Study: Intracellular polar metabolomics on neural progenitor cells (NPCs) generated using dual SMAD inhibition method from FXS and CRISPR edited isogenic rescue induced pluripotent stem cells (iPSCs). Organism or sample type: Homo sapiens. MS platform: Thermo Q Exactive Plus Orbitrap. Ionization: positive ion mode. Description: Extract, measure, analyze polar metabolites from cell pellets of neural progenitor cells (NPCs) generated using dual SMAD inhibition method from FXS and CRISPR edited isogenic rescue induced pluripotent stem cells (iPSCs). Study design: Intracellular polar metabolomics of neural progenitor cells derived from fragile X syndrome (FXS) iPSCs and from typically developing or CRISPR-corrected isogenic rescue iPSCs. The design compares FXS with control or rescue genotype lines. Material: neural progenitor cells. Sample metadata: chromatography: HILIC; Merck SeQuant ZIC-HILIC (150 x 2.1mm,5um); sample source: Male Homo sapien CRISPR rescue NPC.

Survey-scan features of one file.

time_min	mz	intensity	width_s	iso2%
4.62	85.040	1.1e5	14	-
4.62	161.096	1.1e5	172	-
4.62	203.121	9.6e4	13	-
4.62	257.149	9.0e4	33	-
4.62	72.045	8.4e4	118	-
4.62	161.128	7.6e4	45	-
4.62	100.051	7.3e4	16	-
4.62	179.092	6.8e4	23	-
4.62	206.154	6.1e4	14	-
4.65	99.056	1.7e5	184	-
4.65	258.170	1.6e5	13	-
4.65	402.233	7.6e4	20	-
4.65	115.050	7.1e4	60	-
4.67	150.077	2.4e5	40	-
4.67	91.055	2.4e5	9	-
4.67	220.040	1.2e5	98	-
4.67	215.139	1.2e5	49	-
4.67	181.141	7.9e4	37	-
4.67	103.087	6.0e4	45	-
4.70	245.149	7.1e4	91	-
4.70	259.190	5.9e4	9	-
4.70	114.078	4.7e4	16	-
4.72	180.088	7.4e4	80	-
4.72	207.113	7.3e4	43	-
4.74	86.060	4.3e5	185	-
4.74	179.118	1.7e5	60	-
4.74	118.082	1.5e5	22	-
4.74	132.066	1.1e5	88	-
4.74	166.134	4.9e4	14	-
4.77	91.055	2.6e5	32	-
4.77	144.138	1.0e5	45	-
4.77	381.079	9.7e4	20	-
4.77	182.081	8.9e4	134	-
4.77	365.105	7.4e4	32	-
4.77	156.065	7.2e4	37	-
4.77	135.055	6.5e4	26	-
4.77	261.121	6.0e4	22	-
4.77	156.077	5.3e4	7	-
4.79	235.080	1.1e5	59	-
4.82	141.066	2.3e5	152	-
